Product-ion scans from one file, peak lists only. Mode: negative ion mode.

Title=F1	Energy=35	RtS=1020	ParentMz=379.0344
123.045 / 24
203.001 / 1000
204.005 / 49
254.981 / 37
299.077 / 93

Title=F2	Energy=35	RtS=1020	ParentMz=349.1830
95.022 / 29
111.018 / 42
113.034 / 422
129.031 / 62
139.016 / 49
157.028 / 158
173.134 / 1000
174.137 / 84
175.041 / 243
175.055 / 37
193.068 / 68
215.148 / 67
269.091 / 30
269.164 / 36
270.069 / 61
273.159 / 29
281.000 / 293
281.060 / 33
281.880 / 48
287.177 / 468
288.180 / 52
289.156 / 70
303.046 / 27
305.189 / 73
320.975 / 31
331.150 / 33
331.170 / 732
332.174 / 93

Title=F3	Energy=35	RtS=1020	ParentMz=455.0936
196.995 / 33
259.002 / 80
279.148 / 34
409.083 / 1000
410.087 / 134

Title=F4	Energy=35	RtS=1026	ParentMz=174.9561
130.926 / 1000
146.926 / 25

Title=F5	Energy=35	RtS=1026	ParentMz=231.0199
151.003 / 1000
151.984 / 20

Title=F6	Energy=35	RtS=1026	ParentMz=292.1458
147.058 / 48
164.086 / 1000
165.089 / 68
230.139 / 120
247.916 / 76
248.151 / 78
274.133 / 218
275.137 / 24

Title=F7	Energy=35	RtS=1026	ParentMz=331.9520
211.995 / 1000
212.944 / 92

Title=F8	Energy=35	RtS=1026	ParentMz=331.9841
211.935 / 1000
212.925 / 22
212.993 / 24

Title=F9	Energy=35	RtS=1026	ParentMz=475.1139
299.186 / 21
429.107 / 1000
430.111 / 143

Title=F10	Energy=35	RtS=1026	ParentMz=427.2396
113.037 / 105
157.031 / 235
175.043 / 546
177.147 / 166
193.056 / 465
233.140 / 136
251.082 / 91
251.118 / 291
251.154 / 293
251.191 / 839
252.195 / 121
291.913 / 109
313.139 / 115
351.216 / 240
359.173 / 211
359.906 / 1000
367.173 / 82
367.212 / 949
368.216 / 171
381.157 / 93
383.067 / 366
384.068 / 84
384.249 / 83
391.215 / 91
409.078 / 144
409.191 / 145
409.227 / 872
410.230 / 160

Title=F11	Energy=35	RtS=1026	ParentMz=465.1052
175.024 / 23
289.165 / 25
344.903 / 32
345.155 / 1000
346.158 / 132
384.895 / 73
396.788 / 28
396.925 / 32
397.150 / 144
419.079 / 40

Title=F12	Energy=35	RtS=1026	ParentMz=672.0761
212.001 / 363
213.005 / 24
291.958 / 140
331.951 / 33
425.011 / 1000
426.014 / 144
438.053 / 272
442.038 / 270
446.993 / 30
459.126 / 475
460.130 / 58
504.967 / 107
526.116 / 44
603.323 / 135
638.021 / 524
639.023 / 120
655.047 / 666
656.052 / 143

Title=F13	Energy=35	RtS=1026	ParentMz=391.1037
113.024 / 76
175.024 / 89
322.886 / 37
327.132 / 35
345.071 / 49
345.143 / 243
346.146 / 27
347.113 / 1000
348.116 / 142

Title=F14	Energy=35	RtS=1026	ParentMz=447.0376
212.058 / 1000
212.913 / 22
212.919 / 22

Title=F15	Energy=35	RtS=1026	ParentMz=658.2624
307.166 / 33
350.087 / 1000
351.091 / 99

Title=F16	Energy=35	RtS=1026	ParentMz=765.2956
345.155 / 383
346.158 / 42
367.137 / 618
368.140 / 60
396.787 / 38
397.003 / 73
397.150 / 719
398.153 / 82
399.074 / 108
441.137 / 136
458.087 / 49
481.168 / 157
501.158 / 206
502.161 / 22
522.080 / 81
543.169 / 1000
544.172 / 126
555.150 / 25
568.196 / 29
589.262 / 314
590.265 / 61
596.080 / 31
719.062 / 21
729.264 / 228
730.267 / 47

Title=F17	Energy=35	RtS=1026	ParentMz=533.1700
187.007 / 1000
188.010 / 54
208.907 / 40
322.921 / 105
325.904 / 21
356.117 / 41
357.032 / 146
397.003 / 59
397.150 / 234
398.154 / 39
412.968 / 152
413.970 / 20
427.099 / 48
436.998 / 34
452.960 / 366
453.964 / 49
464.854 / 45
464.914 / 37
465.138 / 324
466.141 / 41
473.044 / 108
487.089 / 642
487.152 / 27
488.092 / 103
497.040 / 54

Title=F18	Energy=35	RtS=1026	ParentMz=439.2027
175.038 / 43
175.043 / 188
219.156 / 146
219.161 / 556
220.163 / 72
263.154 / 1000
264.157 / 147
290.131 / 131
421.190 / 163
422.192 / 26

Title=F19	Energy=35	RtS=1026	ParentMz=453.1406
175.024 / 233
187.007 / 93
193.035 / 59
215.017 / 31
277.072 / 36
277.107 / 130
277.144 / 57
285.061 / 160
301.886 / 67
303.072 / 1000
304.075 / 94
316.965 / 56
337.059 / 30
372.922 / 166
373.122 / 54
375.991 / 58
376.999 / 65
384.814 / 244
384.875 / 288
384.952 / 309
385.113 / 65
385.149 / 189
385.188 / 167
385.956 / 33
386.095 / 33
391.070 / 50
406.873 / 97
435.130 / 158

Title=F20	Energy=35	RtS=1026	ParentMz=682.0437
212.017 / 31
447.030 / 1000
448.033 / 137

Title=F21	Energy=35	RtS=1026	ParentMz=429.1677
193.050 / 503
194.054 / 28
386.157 / 1000
387.161 / 200

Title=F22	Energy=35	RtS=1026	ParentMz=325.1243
85.038 / 42
95.023 / 93
99.018 / 39
113.035 / 1000
114.039 / 41
149.075 / 43
175.042 / 500
199.117 / 586
201.001 / 34
212.022 / 62
226.998 / 27
245.068 / 27
245.093 / 43
245.106 / 75
245.118 / 29
267.020 / 27
278.904 / 24
279.082 / 96
279.107 / 157
279.883 / 87
280.115 / 315
281.075 / 44
281.098 / 33
281.119 / 112
282.105 / 26
288.927 / 22
297.094 / 24
307.111 / 25

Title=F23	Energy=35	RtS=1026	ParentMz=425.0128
210.994 / 22
212.002 / 1000
213.005 / 75
291.959 / 197
294.875 / 23

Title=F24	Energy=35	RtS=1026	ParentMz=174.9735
130.930 / 1000
146.924 / 25

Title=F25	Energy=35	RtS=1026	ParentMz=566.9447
212.002 / 81
331.951 / 430
332.954 / 27
446.993 / 1000
447.996 / 138
520.106 / 45

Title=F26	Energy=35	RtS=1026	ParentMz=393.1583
113.037 / 179
175.043 / 234
212.024 / 62
217.040 / 24
217.084 / 67
217.109 / 1000
218.113 / 121
261.094 / 42
263.109 / 44
269.110 / 31
313.104 / 42
314.080 / 36
324.917 / 29
324.985 / 28
325.093 / 40
325.125 / 327
326.129 / 41
346.875 / 28
347.951 / 324
348.000 / 28
374.209 / 61
375.958 / 47
376.181 / 40

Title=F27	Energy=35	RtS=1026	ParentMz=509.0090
212.019 / 24
267.982 / 21
331.950 / 26
462.998 / 1000
464.002 / 155

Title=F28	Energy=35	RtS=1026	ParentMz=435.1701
157.028 / 25
164.850 / 28
175.040 / 663
176.044 / 29
212.021 / 69
215.091 / 145
216.094 / 21
259.051 / 41
259.085 / 424
259.121 / 1000
259.179 / 45
260.089 / 51
260.125 / 140
301.926 / 144
304.941 / 41
338.896 / 25
373.164 / 57
374.875 / 30
389.056 / 30
389.123 / 45
389.902 / 79
397.052 / 137
398.047 / 111
399.050 / 75
417.157 / 653
418.161 / 129

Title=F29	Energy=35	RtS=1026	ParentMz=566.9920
212.018 / 84
331.978 / 444
332.981 / 33
447.031 / 1000
448.034 / 159
498.977 / 22
520.151 / 151
521.154 / 50

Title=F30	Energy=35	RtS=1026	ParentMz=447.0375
212.033 / 1000
212.921 / 35

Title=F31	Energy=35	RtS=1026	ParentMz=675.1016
306.956 / 1000
307.959 / 22
329.102 / 29
336.859 / 90
345.155 / 135
346.159 / 35
350.838 / 64
410.859 / 68
455.152 / 39
464.852 / 85
465.104 / 183
481.070 / 75
498.963 / 45
499.086 / 99
555.151 / 587
555.243 / 99
556.154 / 100
607.146 / 293
608.151 / 61
614.975 / 78
628.998 / 62
629.074 / 139

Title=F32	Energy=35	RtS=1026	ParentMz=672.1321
212.017 / 349
213.020 / 37
291.981 / 106
425.046 / 1000
426.049 / 169
438.090 / 57
442.074 / 253
443.077 / 37
459.164 / 398
460.169 / 48
461.180 / 21
496.145 / 224
497.149 / 58
505.011 / 105
526.159 / 53
530.922 / 69
539.128 / 33
552.233 / 159
574.218 / 124
592.229 / 368
593.232 / 78
638.074 / 579
639.077 / 122
655.102 / 737
656.104 / 159

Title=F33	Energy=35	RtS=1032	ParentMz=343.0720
211.014 / 1000
212.022 / 994
213.026 / 59
245.095 / 107
261.091 / 654
262.095 / 97
263.107 / 802
264.092 / 20
264.111 / 110
295.982 / 81
296.986 / 128
297.977 / 37
325.094 / 37

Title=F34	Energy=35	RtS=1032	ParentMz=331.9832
212.022 / 1000
213.026 / 70
285.953 / 49

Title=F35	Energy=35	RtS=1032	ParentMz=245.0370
121.100 / 20
121.141 / 22
165.059 / 1000
166.004 / 98

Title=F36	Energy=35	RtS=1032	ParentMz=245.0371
121.158 / 23
165.004 / 1000
165.953 / 94

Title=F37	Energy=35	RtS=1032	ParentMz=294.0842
198.044 / 1000
198.924 / 20

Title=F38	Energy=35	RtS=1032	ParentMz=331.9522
211.967 / 1000
212.952 / 21
212.977 / 23

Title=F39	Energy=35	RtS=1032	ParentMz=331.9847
211.991 / 1000
212.939 / 88

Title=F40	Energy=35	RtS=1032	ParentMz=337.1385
269.111 / 1000
270.074 / 151

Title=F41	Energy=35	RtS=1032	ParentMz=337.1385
269.127 / 1000
270.100 / 38
270.158 / 33

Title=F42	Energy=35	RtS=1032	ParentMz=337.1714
269.111 / 1000
270.137 / 168

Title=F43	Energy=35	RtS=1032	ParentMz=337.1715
269.078 / 1000
270.103 / 133

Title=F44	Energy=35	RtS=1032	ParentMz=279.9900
212.002 / 1000
213.005 / 68

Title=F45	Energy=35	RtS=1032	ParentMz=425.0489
175.038 / 26
211.011 / 39
212.019 / 1000
213.023 / 72
250.129 / 31
270.851 / 62
291.983 / 210
294.080 / 35
294.851 / 24
294.900 / 35
314.072 / 29
327.073 / 22
344.073 / 21
378.040 / 145
379.043 / 60
380.240 / 38
381.186 / 102
382.060 / 33
407.057 / 63
407.206 / 25

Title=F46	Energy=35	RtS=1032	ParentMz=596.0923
212.017 / 274
213.021 / 23
361.079 / 1000
362.082 / 139
447.030 / 24

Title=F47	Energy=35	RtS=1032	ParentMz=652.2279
212.017 / 1000
213.020 / 65
474.163 / 43
475.164 / 132
476.163 / 93
552.235 / 21
553.237 / 31
570.246 / 142
571.248 / 316
572.251 / 179
573.254 / 24
591.268 / 165
592.271 / 93
605.944 / 87
606.937 / 70
608.298 / 46

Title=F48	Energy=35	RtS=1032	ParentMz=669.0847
232.874 / 63
242.964 / 171
270.828 / 62
322.000 / 45
322.921 / 619
323.924 / 42
340.931 / 126
345.155 / 109
358.975 / 62
385.021 / 30
398.067 / 48
399.073 / 155
447.080 / 62
481.069 / 1000
482.072 / 124
489.090 / 27
507.099 / 108
507.208 / 90
519.100 / 58
561.026 / 252
562.030 / 26
563.091 / 136
571.016 / 34
571.116 / 88
609.239 / 94
623.112 / 51
623.198 / 28
651.073 / 207

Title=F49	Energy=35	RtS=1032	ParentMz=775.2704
345.155 / 40
429.129 / 85
587.085 / 28
712.290 / 25
729.004 / 36
729.074 / 20
729.264 / 1000
730.267 / 226

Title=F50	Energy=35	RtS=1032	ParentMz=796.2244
334.050 / 21
345.155 / 232
346.158 / 26
376.060 / 55
391.047 / 38
427.197 / 34
450.061 / 1000
451.065 / 140
458.088 / 29
473.074 / 23
500.098 / 31
574.098 / 293
575.101 / 41
729.262 / 48
736.201 / 35
751.246 / 408

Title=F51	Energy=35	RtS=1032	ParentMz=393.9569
219.014 / 29
261.089 / 109
263.104 / 89
314.076 / 24
347.946 / 1000
348.949 / 84
358.973 / 44
359.077 / 24
365.958 / 49
